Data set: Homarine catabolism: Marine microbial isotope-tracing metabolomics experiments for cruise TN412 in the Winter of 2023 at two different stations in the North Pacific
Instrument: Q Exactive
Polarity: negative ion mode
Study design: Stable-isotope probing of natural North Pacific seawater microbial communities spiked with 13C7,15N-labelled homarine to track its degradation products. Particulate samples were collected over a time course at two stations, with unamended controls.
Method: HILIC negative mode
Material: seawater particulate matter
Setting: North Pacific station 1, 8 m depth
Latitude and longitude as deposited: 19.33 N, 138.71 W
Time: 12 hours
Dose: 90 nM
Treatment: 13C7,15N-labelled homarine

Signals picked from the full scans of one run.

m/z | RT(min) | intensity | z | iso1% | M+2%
98.951 | 11.74 | 3.5e4 | - | - | -
172.928 | 11.74 | 3.3e4 | - | - | -
168.049 | 11.74 | 3.2e4 | - | - | -
232.914 | 11.74 | 3.0e4 | - | - | -
77.968 | 11.75 | 8.8e4 | - | - | -
167.057 | 11.75 | 3.3e4 | - | - | -
235.953 | 11.77 | 8.2e4 | - | - | -
210.913 | 11.77 | 6.3e4 | - | - | -
283.265 | 11.78 | 1.6e5 | - | - | -
234.932 | 11.78 | 8.3e4 | - | - | -
156.980 | 11.78 | 5.3e4 | - | - | -
216.922 | 11.78 | 4.9e4 | - | - | -
171.138 | 11.78 | 4.7e4 | - | - | -
180.958 | 11.78 | 4.1e4 | - | - | -
193.014 | 11.78 | 3.6e4 | - | - | -
136.936 | 11.78 | 3.6e4 | - | - | -
88.987 | 11.78 | 2.9e4 | - | - | -
170.996 | 11.80 | 8.2e4 | - | - | -
163.061 | 11.80 | 4.3e4 | - | - | -
91.021 | 11.81 | 1.5e5 | - | - | -
61.017 | 11.81 | 7.3e4 | - | - | -
63.999 | 11.81 | 6.8e4 | - | - | -
80.011 | 11.81 | 5.3e4 | - | - | -
61.027 | 11.81 | 5.3e4 | - | - | -
205.071 | 11.83 | 7.2e4 | - | - | -
143.034 | 11.83 | 4.0e4 | - | - | -
148.112 | 11.83 | 2.7e4 | - | - | -
187.061 | 11.84 | 6.1e4 | - | - | -
140.965 | 11.84 | 4.7e4 | - | - | -
96.959 | 11.84 | 3.1e4 | - | - | -
189.076 | 11.86 | 4.0e4 | - | - | -
126.002 | 11.86 | 3.7e4 | - | - | -
93.017 | 11.86 | 2.5e4 | - | - | -
106.040 | 11.88 | 2.0e5 | - | - | -
228.932 | 11.88 | 7.2e4 | - | - | -
262.908 | 11.88 | 4.4e4 | - | - | -
211.038 | 11.88 | 4.0e4 | - | - | -
127.025 | 11.88 | 3.4e4 | - | - | -
125.004 | 11.88 | 3.1e4 | - | - | -
138.941 | 11.89 | 5.8e4 | - | - | -
206.046 | 11.93 | 4.2e4 | - | - | -
168.024 | 11.93 | 3.3e4 | - | - | -
182.931 | 11.93 | 3.0e4 | - | - | -
188.939 | 11.94 | 1.0e5 | - | - | -
238.889 | 11.94 | 5.1e4 | - | - | -
244.906 | 11.94 | 4.6e4 | - | - | -
138.032 | 11.94 | 4.1e4 | - | - | -
109.040 | 11.94 | 4.1e4 | - | - | -
144.975 | 11.94 | 3.3e4 | - | - | -
79.956 | 11.96 | 8.1e4 | - | - | -
130.027 | 11.96 | 4.7e4 | - | - | -
160.949 | 11.97 | 2.4e4 | - | - | -
133.032 | 11.99 | 2.9e4 | - | - | -
159.066 | 12.00 | 5.5e4 | - | - | -
61.017 | 12.00 | 4.3e4 | - | - | -
61.008 | 12.00 | 3.6e4 | - | - | -
210.059 | 12.02 | 1.2e5 | - | - | -
112.998 | 12.02 | 7.1e4 | - | - | -
98.024 | 12.02 | 6.6e4 | - | - | -
212.017 | 12.02 | 4.4e4 | - | - | -
348.870 | 12.02 | 4.3e4 | - | - | -
82.960 | 12.02 | 3.3e4 | - | - | -
143.071 | 12.02 | 3.3e4 | - | - | -
61.004 | 12.03 | 6.4e4 | - | - | -
91.029 | 12.03 | 5.0e4 | - | - | -
146.965 | 12.03 | 4.1e4 | - | - | -
228.070 | 12.03 | 3.5e4 | - | - | -
86.024 | 12.03 | 3.4e4 | - | - | -
112.014 | 12.03 | 2.8e4 | - | - | -
93.033 | 12.05 | 1.6e5 | - | - | -
92.049 | 12.05 | 1.1e5 | - | - | -
61.036 | 12.05 | 8.2e4 | - | - | -
201.019 | 12.06 | 2.6e4 | - | - | -
141.001 | 12.08 | 8.8e4 | - | - | -
311.036 | 12.08 | 6.4e4 | - | - | -
150.078 | 12.08 | 3.5e4 | - | - | -
191.056 | 12.09 | 6.6e4 | - | - | -
135.970 | 12.09 | 6.0e4 | - | - | -
284.268 | 12.09 | 3.8e4 | - | - | -
293.176 | 12.09 | 3.1e4 | - | - | -
215.074 | 12.11 | 1.7e5 | - | - | -
127.050 | 12.11 | 7.0e4 | - | - | -
128.034 | 12.11 | 5.2e4 | - | - | -
557.134 | 12.11 | 5.0e4 | - | - | -
345.012 | 12.11 | 4.1e4 | - | - | -
329.047 | 12.11 | 3.2e4 | - | - | -
96.959 | 12.11 | 2.3e4 | - | - | -
101.060 | 12.13 | 1.5e5 | - | - | -
214.080 | 12.13 | 1.4e5 | - | - | -
249.970 | 12.13 | 9.9e4 | - | - | -
61.027 | 12.13 | 5.8e4 | - | - | -
305.019 | 12.13 | 4.3e4 | - | - | -
535.152 | 12.13 | 3.7e4 | - | - | -
195.051 | 12.14 | 1.6e5 | - | - | -
325.031 | 12.14 | 4.2e4 | - | - | -
151.039 | 12.14 | 4.1e4 | - | - | -
157.011 | 12.14 | 3.7e4 | - | - | -
61.010 | 12.14 | 3.4e4 | - | - | -
114.019 | 12.14 | 3.1e4 | - | - | -
276.103 | 12.16 | 2.1e5 | - | - | -
167.043 | 12.16 | 1.4e5 | - | - | -
275.100 | 12.16 | 5.8e4 | - | - | -
145.050 | 12.16 | 5.2e4 | - | - | -
148.112 | 12.16 | 5.0e4 | - | - | -
269.077 | 12.17 | 8.1e4 | - | - | -
609.189 | 12.19 | 1.5e5 | 1 | 32 | -
487.178 | 12.20 | 9.3e4 | - | - | -
146.058 | 12.20 | 6.7e4 | - | - | -
399.068 | 12.20 | 4.1e4 | - | - | -
379.055 | 12.22 | 6.0e4 | - | - | -
175.061 | 12.22 | 5.9e4 | - | - | -
212.132 | 12.22 | 4.8e4 | - | - | -
212.875 | 12.22 | 3.3e4 | - | - | -
86.024 | 12.22 | 2.7e4 | - | - | -
61.115 | 12.23 | 1.7e5 | - | - | -
173.045 | 12.23 | 1.5e5 | - | - | -
157.050 | 12.23 | 5.1e4 | - | - | -
203.056 | 12.23 | 3.2e4 | - | - | -
91.029 | 12.25 | 6.3e4 | - | - | -
683.226 | 12.25 | 5.9e4 | - | - | -
219.051 | 12.27 | 8.0e4 | - | - | -
129.055 | 12.27 | 7.6e4 | - | - | -
131.045 | 12.28 | 1.2e5 | - | - | -
385.073 | 12.28 | 8.9e4 | - | - | -
379.067 | 12.28 | 4.2e4 | - | - | -
143.034 | 12.28 | 2.4e4 | - | - | -
115.920 | 12.31 | 2.3e4 | - | - | -
212.018 | 12.33 | 4.1e4 | - | - | -
148.961 | 12.33 | 2.6e4 | - | - | -
272.019 | 12.34 | 2.6e4 | - | - | -
99.044 | 12.34 | 2.5e4 | - | - | -
167.057 | 12.36 | 4.3e4 | - | - | -
144.975 | 12.36 | 3.5e4 | - | - | -
148.112 | 12.36 | 2.5e4 | - | - | -
262.908 | 12.37 | 7.9e4 | - | - | -
238.889 | 12.37 | 5.9e4 | - | - | -
180.958 | 12.37 | 5.4e4 | - | - | -
250.948 | 12.37 | 2.7e4 | - | - | -
151.039 | 12.37 | 2.6e4 | - | - | -
294.904 | 12.39 | 3.6e4 | - | - | -
278.881 | 12.39 | 2.5e4 | - | - | -
346.056 | 12.41 | 6.6e4 | - | - | -
116.959 | 12.41 | 6.1e4 | - | - | -
146.965 | 12.41 | 5.2e4 | - | - | -
284.268 | 12.41 | 4.0e4 | - | - | -
246.930 | 12.42 | 2.6e4 | - | - | -
166.957 | 12.44 | 8.3e4 | - | - | -
187.061 | 12.44 | 2.3e4 | - | - | -
222.915 | 12.45 | 1.5e5 | - | - | -
337.906 | 12.45 | 7.7e4 | - | - | -
244.906 | 12.45 | 7.0e4 | - | - | -
206.046 | 12.45 | 5.0e4 | - | - | -
172.916 | 12.45 | 4.4e4 | - | - | -
178.934 | 12.45 | 4.2e4 | - | - | -
310.878 | 12.45 | 4.1e4 | - | - | -
328.880 | 12.45 | 4.0e4 | - | - | -
157.011 | 12.45 | 3.4e4 | - | - | -
344.854 | 12.45 | 3.0e4 | - | - | -
190.918 | 12.45 | 2.9e4 | - | - | -
162.959 | 12.47 | 1.7e5 | - | - | -
188.939 | 12.47 | 1.4e5 | - | - | -
228.932 | 12.47 | 1.2e5 | - | - | -
204.913 | 12.47 | 1.1e5 | - | - | -
169.098 | 12.47 | 7.5e4 | - | - | -
65.013 | 12.49 | 4.3e4 | - | - | -
256.891 | 12.49 | 4.1e4 | - | - | -
235.953 | 12.49 | 2.5e4 | - | - | -
61.027 | 12.50 | 5.7e4 | - | - | -
312.012 | 12.50 | 3.2e4 | - | - | -
122.967 | 12.52 | 1.8e5 | - | - | -
138.941 | 12.52 | 5.7e4 | - | - | -
134.972 | 12.52 | 5.5e4 | - | - | -
140.965 | 12.52 | 5.1e4 | - | - | -
148.961 | 12.52 | 3.9e4 | - | - | -
80.011 | 12.53 | 5.3e4 | - | - | -
157.050 | 12.53 | 2.2e4 | - | - | -
160.949 | 12.53 | 2.1e4 | - | - | -
182.931 | 12.55 | 3.2e4 | - | - | -
115.920 | 12.56 | 2.9e4 | - | - | -
159.992 | 12.58 | 7.4e4 | - | - | -
189.012 | 12.58 | 5.3e4 | - | - | -
239.140 | 12.58 | 3.9e4 | - | - | -
144.014 | 12.58 | 3.3e4 | - | - | -
78.958 | 12.58 | 3.1e4 | - | - | -
188.056 | 12.59 | 7.9e4 | - | - | -
199.985 | 12.59 | 7.7e4 | - | - | -
194.906 | 12.59 | 6.7e4 | - | - | -
231.982 | 12.59 | 6.3e4 | - | - | -
61.005 | 12.59 | 4.4e4 | - | - | -
271.975 | 12.59 | 4.1e4 | - | - | -
331.929 | 12.59 | 3.6e4 | - | - | -
247.956 | 12.59 | 2.8e4 | - | - | -
93.017 | 12.59 | 2.6e4 | - | - | -
74.024 | 12.61 | 1.3e5 | - | - | -
265.958 | 12.61 | 5.9e4 | - | - | -
166.009 | 12.61 | 4.2e4 | - | - | -
188.017 | 12.61 | 3.2e4 | - | - | -
161.045 | 12.63 | 1.6e5 | - | - | -
231.060 | 12.63 | 9.7e4 | - | - | -
126.016 | 12.63 | 5.8e4 | - | - | -
278.001 | 12.63 | 4.6e4 | - | - | -
61.010 | 12.63 | 3.8e4 | - | - | -
72.008 | 12.63 | 3.4e4 | - | - | -
109.040 | 12.64 | 8.0e4 | - | - | -
144.027 | 12.64 | 5.1e4 | - | - | -
83.024 | 12.66 | 8.3e4 | - | - | -
165.040 | 12.66 | 3.6e4 | - | - | -
129.018 | 12.66 | 2.3e4 | - | - | -
97.028 | 12.67 | 1.9e4 | - | - | -
174.889 | 12.70 | 8.0e4 | - | - | -
214.048 | 12.70 | 6.8e4 | - | - | -
227.021 | 12.70 | 3.3e4 | - | - | -
223.994 | 12.72 | 6.2e4 | - | - | -
235.121 | 12.72 | 5.5e4 | - | - | -
329.031 | 12.72 | 3.3e4 | - | - | -
175.061 | 12.72 | 3.2e4 | - | - | -
208.020 | 12.73 | 1.3e5 | - | - | -
148.051 | 12.73 | 8.8e4 | - | - | -
61.017 | 12.73 | 7.8e4 | - | - | -
169.024 | 12.75 | 6.4e4 | - | - | -
273.992 | 12.75 | 6.3e4 | - | - | -
359.045 | 12.80 | 8.2e4 | - | - | -
61.027 | 12.80 | 7.2e4 | - | - | -
105.065 | 12.80 | 4.6e4 | - | - | -
353.038 | 12.80 | 3.8e4 | - | - | -
320.011 | 12.80 | 2.8e4 | - | - | -
151.056 | 12.81 | 1.3e5 | - | - | -
133.051 | 12.81 | 1.2e5 | - | - | -
149.049 | 12.81 | 1.1e5 | - | - | -
321.095 | 12.81 | 9.4e4 | - | - | -
331.046 | 12.81 | 5.5e4 | - | - | -
316.078 | 12.81 | 5.5e4 | - | - | -
231.023 | 12.81 | 4.6e4 | - | - | -
131.045 | 12.81 | 3.8e4 | - | - | -
106.062 | 12.81 | 3.4e4 | - | - | -
150.052 | 12.83 | 2.0e5 | - | - | -
150.058 | 12.83 | 1.8e5 | - | - | -
106.068 | 12.83 | 1.0e5 | - | - | -
184.001 | 12.83 | 1.0e5 | - | - | -
103.052 | 12.83 | 1.0e5 | - | - | -
107.065 | 12.83 | 9.3e4 | - | - | -
61.036 | 12.83 | 8.0e4 | - | - | -
134.048 | 12.83 | 7.4e4 | - | - | -
353.028 | 12.83 | 6.4e4 | - | - | -
61.004 | 12.83 | 6.1e4 | - | - | -
343.077 | 12.83 | 4.8e4 | - | - | -
211.279 | 12.83 | 3.8e4 | - | - | -
203.056 | 12.83 | 2.9e4 | - | - | -
143.070 | 12.83 | 2.8e4 | - | - | -
174.088 | 12.84 | 1.5e5 | - | - | -
337.063 | 12.84 | 1.4e5 | - | - | -
202.003 | 12.84 | 9.4e4 | - | - | -
129.031 | 12.84 | 8.1e4 | - | - | -
143.034 | 12.84 | 7.9e4 | - | - | -
181.014 | 12.84 | 7.7e4 | - | - | -
117.091 | 12.84 | 6.9e4 | - | - | -
320.098 | 12.84 | 5.5e4 | - | - | -
171.037 | 12.84 | 3.9e4 | - | - | -
283.629 | 12.86 | 3.6e4 | - | - | -
131.082 | 12.87 | 1.9e5 | - | - | -
91.021 | 12.87 | 1.6e5 | - | - | -
213.074 | 12.87 | 1.4e5 | - | - | -
194.997 | 12.87 | 1.0e5 | - | - | -
65.013 | 12.87 | 5.2e4 | - | - | -
157.011 | 12.87 | 3.5e4 | - | - | -
174.041 | 12.89 | 6.0e4 | - | - | -
227.020 | 12.89 | 3.5e4 | - | - | -
212.875 | 12.89 | 2.9e4 | - | - | -
91.029 | 12.90 | 5.8e4 | - | - | -
196.070 | 12.90 | 5.3e4 | - | - | -
241.996 | 12.90 | 5.1e4 | - | - | -
346.872 | 12.90 | 3.7e4 | - | - | -
74.024 | 12.90 | 3.5e4 | - | - | -
131.034 | 12.92 | 2.3e5 | - | - | -
87.044 | 12.92 | 2.1e5 | - | - | -
80.011 | 12.94 | 5.6e4 | - | - | -
112.998 | 12.94 | 4.0e4 | - | - | -
144.975 | 12.94 | 2.5e4 | - | - | -
160.061 | 12.95 | 5.7e4 | - | - | -
71.013 | 12.97 | 4.2e4 | - | - | -
173.957 | 12.97 | 2.3e4 | - | - | -
214.080 | 12.98 | 1.4e5 | - | - | -
154.947 | 12.98 | 8.0e4 | - | - | -
339.037 | 12.98 | 5.2e4 | - | - | -
328.879 | 12.98 | 4.7e4 | - | - | -
172.970 | 12.98 | 3.0e4 | - | - | -
150.937 | 12.98 | 2.6e4 | - | - | -
114.019 | 12.98 | 2.5e4 | - | - | -
256.891 | 13.00 | 3.2e4 | - | - | -
187.024 | 13.01 | 3.8e4 | - | - | -
259.977 | 13.03 | 6.3e4 | - | - | -
293.952 | 13.03 | 4.1e4 | - | - | -
161.045 | 13.04 | 1.8e5 | - | - | -
341.109 | 13.04 | 1.1e5 | - | - | -
187.987 | 13.04 | 6.3e4 | - | - | -
136.043 | 13.04 | 4.8e4 | - | - | -
227.980 | 13.04 | 4.6e4 | - | - | -
169.986 | 13.04 | 4.1e4 | - | - | -
209.978 | 13.04 | 4.0e4 | - | - | -
91.029 | 13.04 | 3.6e4 | - | - | -
284.268 | 13.04 | 3.5e4 | - | - | -
113.023 | 13.04 | 3.3e4 | - | - | -
168.049 | 13.04 | 2.7e4 | - | - | -
275.950 | 13.04 | 2.7e4 | - | - | -
196.935 | 13.04 | 2.6e4 | - | - | -
88.039 | 13.06 | 2.1e5 | - | - | -
133.026 | 13.06 | 8.3e4 | - | - | -
120.971 | 13.06 | 2.6e4 | - | - | -
194.004 | 13.08 | 1.4e5 | - | - | -
106.040 | 13.08 | 1.4e5 | - | - | -
109.040 | 13.08 | 5.6e4 | - | - | -
227.019 | 13.08 | 3.0e4 | - | - | -
141.001 | 13.11 | 8.5e4 | - | - | -
213.074 | 13.14 | 1.5e5 | - | - | -
159.029 | 13.14 | 8.3e4 | - | - | -
135.970 | 13.14 | 3.5e4 | - | - | -
239.140 | 13.14 | 3.4e4 | - | - | -
339.905 | 13.14 | 3.4e4 | - | - | -
173.957 | 13.14 | 3.2e4 | - | - | -
170.996 | 13.14 | 3.1e4 | - | - | -
177.040 | 13.17 | 5.4e4 | - | - | -
194.939 | 13.17 | 4.1e4 | - | - | -
115.920 | 13.18 | 3.0e4 | - | - | -
181.014 | 13.20 | 4.3e4 | - | - | -
148.112 | 13.20 | 3.3e4 | - | - | -
61.002 | 13.22 | 1.1e5 | - | - | -
80.974 | 13.22 | 4.2e4 | - | - | -
278.882 | 13.26 | 4.2e4 | - | - | -
120.971 | 13.26 | 2.2e4 | - | - | -
61.017 | 13.28 | 5.8e4 | - | - | -
179.056 | 13.28 | 3.5e4 | - | - | -
129.018 | 13.29 | 8.5e4 | - | - | -
171.006 | 13.31 | 6.6e4 | - | - | -
116.959 | 13.33 | 5.4e4 | - | - | -
154.959 | 13.33 | 3.7e4 | - | - | -
61.017 | 13.34 | 5.9e4 | - | - | -
394.851 | 13.34 | 3.0e4 | - | - | -
95.975 | 13.36 | 4.4e4 | - | - | -
146.024 | 13.36 | 4.3e4 | - | - | -
167.057 | 13.36 | 4.2e4 | - | - | -
178.934 | 13.36 | 3.9e4 | - | - | -
344.853 | 13.36 | 3.7e4 | - | - | -
61.027 | 13.39 | 7.2e4 | - | - | -
61.004 | 13.39 | 6.6e4 | - | - | -
73.028 | 13.40 | 1.9e5 | - | - | -
78.958 | 13.40 | 4.7e4 | - | - | -
128.034 | 13.40 | 3.7e4 | - | - | -
207.051 | 13.40 | 3.1e4 | - | - | -
212.875 | 13.40 | 3.0e4 | - | - | -
196.935 | 13.40 | 2.7e4 | - | - | -
194.940 | 13.40 | 2.4e4 | - | - | -
114.935 | 13.40 | 2.4e4 | - | - | -
65.013 | 13.42 | 4.2e4 | - | - | -
272.019 | 13.42 | 3.2e4 | - | - | -
157.011 | 13.42 | 3.1e4 | - | - | -
80.974 | 13.42 | 3.0e4 | - | - | -
323.029 | 13.44 | 4.9e4 | - | - | -
171.138 | 13.44 | 4.6e4 | - | - | -
115.920 | 13.44 | 3.3e4 | - | - | -
165.019 | 13.45 | 1.1e5 | - | - | -
82.960 | 13.45 | 3.1e4 | - | - | -
182.931 | 13.47 | 4.1e4 | - | - | -
61.009 | 13.48 | 4.2e4 | - | - | -
334.896 | 13.48 | 3.1e4 | - | - | -
100.985 | 13.50 | 1.4e5 | - | - | -
283.629 | 13.50 | 3.3e4 | - | - | -
211.279 | 13.50 | 3.0e4 | - | - | -
133.032 | 13.50 | 2.5e4 | - | - | -
170.996 | 13.52 | 3.3e4 | - | - | -
96.969 | 13.53 | 1.7e5 | - | - | -
89.023 | 13.55 | 1.2e5 | - | - | -
150.937 | 13.55 | 3.0e4 | - | - | -
154.995 | 13.56 | 1.0e5 | - | - | -
212.132 | 13.59 | 4.3e4 | - | - | -
410.825 | 13.59 | 2.2e4 | - | - | -
106.040 | 13.61 | 2.3e5 | - | - | -
214.080 | 13.61 | 1.2e5 | - | - | -
163.024 | 13.61 | 6.7e4 | - | - | -
421.076 | 13.61 | 4.5e4 | - | - | -
167.997 | 13.61 | 2.9e4 | - | - | -
101.023 | 13.63 | 9.7e4 | - | - | -
74.024 | 13.63 | 3.3e4 | - | - | -
293.177 | 13.63 | 2.1e4 | - | - | -
61.027 | 13.64 | 6.5e4 | - | - | -
159.029 | 13.64 | 6.0e4 | - | - | -
196.935 | 13.64 | 3.5e4 | - | - | -
212.134 | 13.64 | 3.0e4 | - | - | -
145.013 | 13.66 | 1.4e5 | - | - | -
205.035 | 13.66 | 3.1e4 | - | - | -
128.034 | 13.67 | 2.8e4 | - | - | -
165.040 | 13.67 | 2.5e4 | - | - | -
175.024 | 13.69 | 2.6e4 | - | - | -
177.040 | 13.71 | 2.2e5 | - | - | -
172.916 | 13.71 | 5.6e4 | - | - | -
114.934 | 13.71 | 2.8e4 | - | - | -
191.019 | 13.71 | 2.6e4 | - | - | -
272.019 | 13.72 | 3.4e4 | - | - | -
239.140 | 13.74 | 3.1e4 | - | - | -
503.163 | 13.75 | 2.5e4 | - | - | -
154.959 | 13.77 | 3.2e4 | - | - | -
